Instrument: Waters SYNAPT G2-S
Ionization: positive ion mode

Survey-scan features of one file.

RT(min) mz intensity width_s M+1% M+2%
2.86 782.131 2.8e2 15 - -
2.88 289.065 4.6e2 19 - -
2.88 194.075 3.4e2 13 - -
2.88 616.402 2.8e2 8 - -
2.89 342.013 3.0e2 8 - -
2.91 526.425 3.1e2 21 - -
2.95 365.153 4.1e2 16 - -
2.95 178.130 2.9e2 13 - -
2.96 209.170 4.6e2 16 - -
2.96 280.092 3.2e2 22 - -
2.96 707.129 2.8e2 19 - -
2.96 374.371 2.8e2 70 - -
2.99 253.223 3.5e2 24 - -
3.01 489.310 3.2e2 20 - -
3.01 224.089 2.9e2 19 - -
3.03 332.937 3.3e2 14 - -
3.03 139.986 3.0e2 8 - -
3.03 332.295 3.0e2 7 - -
3.03 221.082 3.0e2 30 - -
3.04 571.590 4.4e2 10 - -
3.04 360.331 3.5e2 23 - -
3.04 531.521 3.1e2 25 - -
3.06 430.083 2.9e2 9 - -
3.08 837.211 4.6e2 8 - -
3.08 591.376 3.4e2 15 - -
3.08 473.130 2.8e2 9 - -
3.08 332.883 2.7e2 7 - -
3.09 616.394 5.8e2 11 - -
3.09 708.120 3.5e2 21 - -
3.09 360.383 3.4e2 13 - -
3.09 710.194 3.2e2 30 - -
3.09 310.196 2.8e2 11 - -
3.09 453.199 2.8e2 18 - -
3.11 391.206 4.9e2 19 - -
3.11 332.354 4.3e2 14 - -
3.11 639.267 3.7e2 17 - -
3.11 547.350 2.8e2 12 - -
3.13 391.200 4.1e2 13 - -
3.13 613.179 4.1e2 10 - -
3.15 707.121 5.2e2 9 - -
3.15 688.198 4.9e2 8 - -
3.15 415.146 2.8e2 9 - -
3.16 332.302 4.6e2 38 - -
3.16 275.090 3.0e2 13 - -
3.16 538.158 2.8e2 18 - -
3.18 393.246 4.3e2 7 - -
3.18 529.507 3.8e2 28 - -
3.20 623.294 3.0e2 28 - -
3.20 342.012 2.9e2 19 - -
3.22 440.168 4.9e2 28 - -
3.23 306.303 5.6e2 11 - -
3.23 132.100 5.2e2 67 - -
3.23 666.575 4.2e2 23 - -
3.23 373.178 3.3e2 51 - -
3.23 277.100 3.2e2 30 - -
3.23 357.062 2.9e2 16 - -
3.26 164.969 5.9e2 13 - -
3.26 395.161 4.4e2 17 - -
3.26 318.071 3.2e2 24 - -
3.28 240.229 5.9e2 66 - -
3.28 536.159 5.4e2 7 - -
3.28 473.123 3.8e2 29 - -
3.28 276.103 3.5e2 27 - -
3.28 512.408 3.5e2 40 - -
3.28 144.100 3.2e2 19 - -
3.28 209.087 3.2e2 35 - -
3.28 403.405 3.0e2 12 - -
3.28 210.989 3.0e2 16 - -
3.28 289.089 3.0e2 8 - -
3.30 305.040 5.7e2 35 - -
3.30 409.177 4.8e2 8 - -
3.30 403.094 4.5e2 20 - -
3.30 319.129 3.5e2 17 - -
3.30 600.458 3.0e2 16 - -
3.31 522.591 4.7e2 6 - -
3.31 408.354 3.6e2 26 - -
3.31 236.086 3.2e2 11 - -
3.33 329.097 2.9e2 12 - -
3.33 178.131 2.8e2 16 - -
3.35 294.069 6.5e2 58 - -
3.35 389.393 5.0e2 7 - -
3.35 172.092 4.6e2 16 - -
3.35 173.075 3.7e2 17 - -
3.36 361.081 3.9e2 16 - -
3.38 424.194 6.6e2 29 35 -
3.38 707.119 5.4e2 39 - -
3.38 429.234 4.7e2 27 - -
3.38 526.423 3.1e2 52 - -
3.38 416.028 2.9e2 28 - -
3.40 616.394 4.4e2 7 - -
3.40 261.128 3.8e2 18 - -
3.40 637.298 3.5e2 15 - -
3.40 333.061 2.9e2 7 - -
3.40 457.264 2.8e2 31 - -
3.42 613.167 3.3e2 20 - -
3.42 280.114 3.1e2 20 - -
3.42 228.101 3.0e2 32 - -
3.42 385.286 2.7e2 10 - -
3.43 346.127 5.2e2 11 - -
3.43 133.021 4.8e2 64 - -
